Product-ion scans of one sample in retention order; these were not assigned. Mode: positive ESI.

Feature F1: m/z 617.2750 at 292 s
**strong** 110.0256; 147.1110; 149.0949; 214.0264; 239.9912; 251.0668; 321.0973; 336.8857; 342.1537; 346.1562; 354.2681; 366.2247; 391.8240; 398.0616; 426.7591; 427.4183; 435.8958; 439.9290; 479.9971; 487.7006; 519.4388; 525.4807; 532.0580; 542.1354; 561.8019; 576.1639; 577.2729; 582.3695

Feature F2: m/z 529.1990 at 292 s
**strong** 285.0957; 450.7871; 483.1892
**medium** 199.0157; 247.2554; 302.9530; 311.1128; 332.7775; 333.1854; 381.9205; 389.0194; 402.7918; 405.7549; 411.9373; 428.8637; 433.4999; 437.1823; 440.9417; 443.1928; 447.1678; 449.1359; 449.7884; 450.1718; 464.5526; 487.3456; 487.8432; 488.3418; 489.2222

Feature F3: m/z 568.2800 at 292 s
**strong** 55.9946; 111.0369; 155.0721; 217.1122; 245.0977; 245.1124; 289.1250; 297.0475; 307.1178; 346.8414; 409.2234; 461.1992; 529.1048
**medium** 73.0287; 173.0972; 221.1363; 232.0395; 289.1023; 289.1434; 347.3053; 402.1966; 434.2022; 446.9783; 450.7829; 452.8255; 489.1002; 507.2765; 526.0543

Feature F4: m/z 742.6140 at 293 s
**strong** 601.5184; 602.5253
**medium** 602.4968; 603.5358
**weak** 105.0718; 107.0836; 135.1192; 166.0676; 240.8050; 288.0593; 291.0693; 306.2900; 431.2389; 483.7780; 487.5375; 499.0548; 501.8872; 502.7824; 504.5418; 519.9256; 532.1494; 536.1824; 543.1495; 557.7508; 600.5097; 621.5009; 670.9164; 679.9854

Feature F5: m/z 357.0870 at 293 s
**strong** 63.0859; 117.0697; 170.8862; 184.8860; 199.0337; 201.9880; 210.0178; 213.8889; 213.9016; 215.8708; 229.8709; 230.0724; 232.9219; 255.8704; 256.9021; 274.0296; 275.0398; 275.7997; 294.0410; 295.1878; 300.8522; 310.1174; 311.1110; 317.0313; 318.1006; 320.1006; 323.6931; 342.0442

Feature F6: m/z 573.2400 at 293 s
**strong** 220.9634; 262.2517; 285.2728; 312.2924; 319.7751; 329.8290; 334.8405; 379.2140; 392.2376; 403.7679; 409.7641; 428.7115; 429.1617; 441.1525; 444.8723; 449.7237; 449.7802; 450.0247; 481.1292; 491.6965; 491.8925; 492.6940; 493.1557; 494.6939; 515.3439; 527.1085; 527.2194; 531.2854

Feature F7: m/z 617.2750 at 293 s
**strong** 134.9713; 171.0690; 206.9802; 277.0895; 281.0973; 313.2653; 343.1581; 398.7544; 403.2103; 405.7597; 408.8250; 411.0403; 417.3334; 425.3219; 428.3233; 429.3498; 446.0160; 462.0331; 464.7163; 504.1274; 507.0931; 516.1748; 520.9199; 525.9020; 535.5339; 535.9421; 536.6999; 584.3925

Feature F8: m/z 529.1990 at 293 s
**strong** 529.2025
**medium** 133.0837; 204.0124; 285.0956; 303.9036; 335.2084; 339.9151; 376.9951; 391.8077; 408.3226; 409.1525; 418.9473; 422.3346; 424.4157; 425.1092; 439.0517; 447.1285; 447.1563; 448.7554; 449.1269; 453.7110; 457.1547; 458.3805; 467.2050; 469.1479; 487.0711; 487.9617; 505.3394

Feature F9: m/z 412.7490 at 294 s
**strong** 81.0702; 118.9043; 179.0635; 246.7867; 253.9515; 257.1135; 265.0702; 265.2918; 287.0077; 288.8299; 289.3192; 298.8718; 305.8398; 309.0936; 311.1597; 312.8849; 315.8550; 322.8029; 326.9753; 331.8296; 333.1499; 333.8256; 371.2702; 372.9750; 384.7633; 395.0502; 395.0697; 411.1608

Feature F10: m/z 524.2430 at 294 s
**strong** 107.0825; 155.0639; 245.1034; 264.9923; 308.0038; 345.7279; 353.2097; 363.0639; 366.9991; 368.9849; 384.7905; 385.9280; 390.7521; 394.2737; 397.1430; 397.3279; 398.8026; 406.4451; 417.3522; 424.8458; 427.8364; 442.0780; 442.1702; 445.6814; 446.5145; 480.5024; 487.0054; 488.2596

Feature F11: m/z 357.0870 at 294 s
**strong** 155.0634; 155.0738; 171.1426; 192.8395; 196.8772; 202.8969; 211.8795; 218.9760; 232.0963; 242.0486; 253.9988; 256.8607; 258.9958; 274.1468; 275.0572; 279.9095; 282.9451; 284.9153; 298.3060; 299.2193; 300.0638; 311.1101; 315.2068; 317.1013; 318.0941; 340.0100; 342.3069; 357.0917

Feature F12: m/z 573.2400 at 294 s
**strong** 133.0898; 171.0168; 211.0763; 246.8641; 261.2670; 313.9778; 324.8340; 329.1681; 364.2927; 367.1984; 378.7061; 411.2886; 433.0399; 435.6776; 458.7683; 487.1208; 490.1999; 491.0482; 491.7755; 493.0811; 498.2792; 503.1204; 515.8199; 527.2073; 527.6398; 544.1187; 545.0900; 557.1263

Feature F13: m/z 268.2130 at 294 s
**strong** 187.1915; 201.9415; 226.8508; 228.2341
**medium** 88.0743; 100.0729; 101.0801; 116.9817; 154.9532; 155.8820; 158.9177; 160.9030; 160.9120; 166.9599; 168.8938; 178.9346; 180.9170; 186.9125; 188.9062; 196.8834; 206.9206; 212.8792; 229.2430; 230.1364; 230.8693; 231.0768; 251.1970; 253.1607

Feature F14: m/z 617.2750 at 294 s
**strong** 148.1231; 169.0518; 249.0499; 309.2071; 331.1738; 376.7743; 381.1685; 384.0187; 387.1264; 428.7945; 432.0036; 433.2849; 463.0386; 486.6837; 489.7290; 495.0357; 501.0332; 502.3516; 510.9730; 515.0490; 516.0469; 523.1877; 524.7802; 590.1049
**medium** 138.0322; 340.7534; 410.6822; 501.8333

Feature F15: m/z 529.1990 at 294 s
**strong** 71.0465; 91.0545; 127.0299; 133.0843; 272.8330; 285.0932; 298.8495; 312.1234; 320.2627; 325.8236; 349.1114; 360.7559; 394.2349; 401.7212; 403.6833; 441.3447; 448.7623; 449.1538; 470.5656; 483.1801; 487.0670; 488.3412; 489.2202; 490.1475; 495.1298; 501.9225; 502.3227; 522.2625

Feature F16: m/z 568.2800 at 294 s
**strong** 111.0534; 155.0706; 217.1034; 239.2394; 245.0927; 257.0568; 289.1234; 353.7481; 368.0662; 394.2266; 398.3544; 401.7234; 424.4368; 438.6997; 446.2527; 452.9255; 490.0032; 507.0136; 532.1774; 545.4454
**medium** 87.0410; 317.8003; 376.2141; 435.8254; 456.3832; 462.1968; 527.0173; 533.4258

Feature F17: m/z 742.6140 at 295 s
**strong** 601.5162; 602.5258
**medium** 597.8279; 603.5385; 605.8908
**weak** 163.1503; 179.1415; 308.2942; 337.2751; 343.4149; 453.0033; 477.9084; 502.3554; 520.6800; 521.2541; 535.6083; 560.6166; 563.7443; 576.6072; 585.5739; 599.5042; 601.5684; 601.7246; 602.0339; 616.9293; 641.6974; 650.2362; 676.6890

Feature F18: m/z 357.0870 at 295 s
**strong** 105.9581; 187.0714; 187.0964; 187.9037; 188.8985; 211.0867; 212.8738; 224.0583; 226.8743; 255.8701; 259.8284; 268.9775; 269.0480; 270.0099; 270.8402; 271.8600; 273.9203; 276.0337; 276.0784; 277.0868; 279.9368; 282.9335; 297.8242; 311.1143; 312.1112; 315.0886; 315.9988; 319.0554

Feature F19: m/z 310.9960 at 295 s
**strong** 250.9794; 267.0125; 295.0072; 296.0062
**medium** 251.9805; 252.9595; 252.9774; 265.0336; 268.0141; 268.9922; 269.9933; 296.9963; 297.0141
**weak** 178.0690; 186.9763; 223.8721; 249.0096; 253.9601; 254.1730; 254.9653; 266.0323; 267.1342; 269.0296; 270.2838; 270.9710; 271.1170; 283.0428; 298.0088

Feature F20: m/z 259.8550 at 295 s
**strong** 111.0424; 133.0022; 137.0989; 204.9485; 207.0337; 219.0571; 222.9640
**medium** 100.0176; 134.9951; 155.0676; 156.0742; 156.9199; 160.9046; 170.9352; 172.0598; 173.0762; 174.0194; 176.9970; 207.0421; 215.0925; 217.9583; 219.9952; 220.0594; 220.9893; 221.1366; 225.0391; 241.0894; 258.2796

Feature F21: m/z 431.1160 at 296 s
**strong** 134.0928; 155.0708; 234.8552; 258.8277; 311.1697; 319.1944; 320.2018; 344.3898; 350.8782; 351.2108; 353.2223; 368.9320; 393.2958; 393.3286; 398.9029; 422.8311
**medium** 98.9860; 245.8407; 251.0315; 259.8190; 304.9261; 305.8119; 312.0949; 351.1916; 352.2139; 361.1076; 371.9094; 412.7719

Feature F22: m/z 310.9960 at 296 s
**strong** 250.9805; 252.9762; 267.0115; 295.0042
**medium** 133.9226; 213.8651; 223.8769; 251.9795; 252.9531; 254.9636; 265.0339; 268.9877; 269.0021; 269.9883; 270.9728; 295.9930; 296.0068; 297.0023
**weak** 184.8589; 195.0590; 225.8765; 226.8673; 229.8601; 237.9658; 253.9593; 253.9750; 270.2705; 283.0400

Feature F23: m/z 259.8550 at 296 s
**strong** 133.0010
**medium** 134.0059; 135.0014; 137.9636; 155.0748; 160.9124; 176.9317; 180.9687; 204.9504; 217.9561; 218.9063; 219.0584; 219.9478; 219.9944; 222.9634
**weak** 104.9699; 108.9647; 134.9947; 171.8625; 176.9426; 177.1191; 178.9713; 179.8999; 180.9243; 200.9028; 217.0950; 220.0578; 258.2707

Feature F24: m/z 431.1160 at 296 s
**strong** 111.0437; 155.0710; 303.1915; 319.1977; 320.1959; 346.9940; 351.2092; 352.2062; 358.1266; 393.2980
**medium** 98.9836; 105.0087; 182.0460; 271.1497; 276.7856; 276.9221; 305.8144; 307.8611; 326.8973; 331.8359; 333.2087; 349.2038; 350.6608; 350.7551; 365.2939; 367.0079; 374.0349; 393.2812

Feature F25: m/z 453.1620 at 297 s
**strong** 149.0249; 155.0712; 193.0492; 237.0762; 281.1038; 409.1521
**medium** 127.0754; 156.0736; 194.0520; 347.1118; 365.1233; 410.1555; 413.2605
**weak** 83.0491; 111.0449; 137.0598; 177.0514; 238.0827; 282.1025; 305.9342; 365.2794; 366.1178; 367.1346; 370.9448; 410.9558; 411.1569; 413.3827; 414.2669

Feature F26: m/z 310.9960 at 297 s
**strong** 184.8492; 223.8754; 230.8694; 250.9809; 251.9847; 265.0327; 268.9931; 271.1164; 295.0022
**medium** 154.1399; 158.8894; 162.9894; 184.8680; 185.1066; 193.9154; 196.1000; 213.8672; 214.9420; 229.8611; 252.9417; 252.9762; 254.9419; 267.0139; 268.0129; 270.1742; 270.9684; 271.9832; 296.0035

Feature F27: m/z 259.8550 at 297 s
**strong** 133.0010; 218.1355
**medium** 131.0242; 134.9934; 148.9400; 160.9626; 176.9317; 177.9344; 178.9233; 178.9629; 200.9085; 203.0707; 204.9563; 219.0625; 220.2030; 220.9891; 258.2901
**weak** 91.0522; 141.0190; 153.0437; 156.9261; 173.0566; 176.9173; 178.9066; 190.1716; 197.8714; 222.1862; 233.1022

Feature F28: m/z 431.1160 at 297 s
**strong** 155.0730; 305.8835; 319.1890; 346.0099; 351.2024; 351.2211; 393.2975; 393.3320
**medium** 254.1115; 276.8694; 283.0403; 303.1906; 303.9263; 306.1997; 309.0287; 310.7641; 311.1652; 333.2024; 344.9103; 347.0039; 349.1933; 350.8810; 350.8965; 352.1852; 353.2391; 386.2879; 392.2555; 403.0001

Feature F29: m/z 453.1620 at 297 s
**strong** 155.0704; 193.0490; 237.0759; 281.1007; 409.1447; 413.2646
**medium** 111.0503; 149.0194; 155.1447; 184.0737; 238.0754; 265.0678; 266.8210; 301.1323; 338.9236; 355.9580; 365.1165; 410.1560; 410.1986; 411.1483; 414.2712; 414.9749; 425.3004
**weak** 173.0827; 281.9801; 375.7583; 409.1010; 412.1579

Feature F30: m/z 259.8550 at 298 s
**strong** 133.0031
**medium** 137.9595; 159.0260; 160.9075; 178.9663; 200.9104; 204.9508; 219.0568; 222.9622
**weak** 105.0699; 134.0037; 134.0157; 134.9922; 135.0025; 135.1390; 147.9581; 149.9424; 155.0720; 167.0856; 173.0869; 179.9611; 186.9082; 188.9073; 196.9297; 197.0473; 218.8957; 221.9858; 258.2741

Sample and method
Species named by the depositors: Lecanicillium psalliotae
Acquired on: Xevo TQ MS
Strain: H35
Dataset: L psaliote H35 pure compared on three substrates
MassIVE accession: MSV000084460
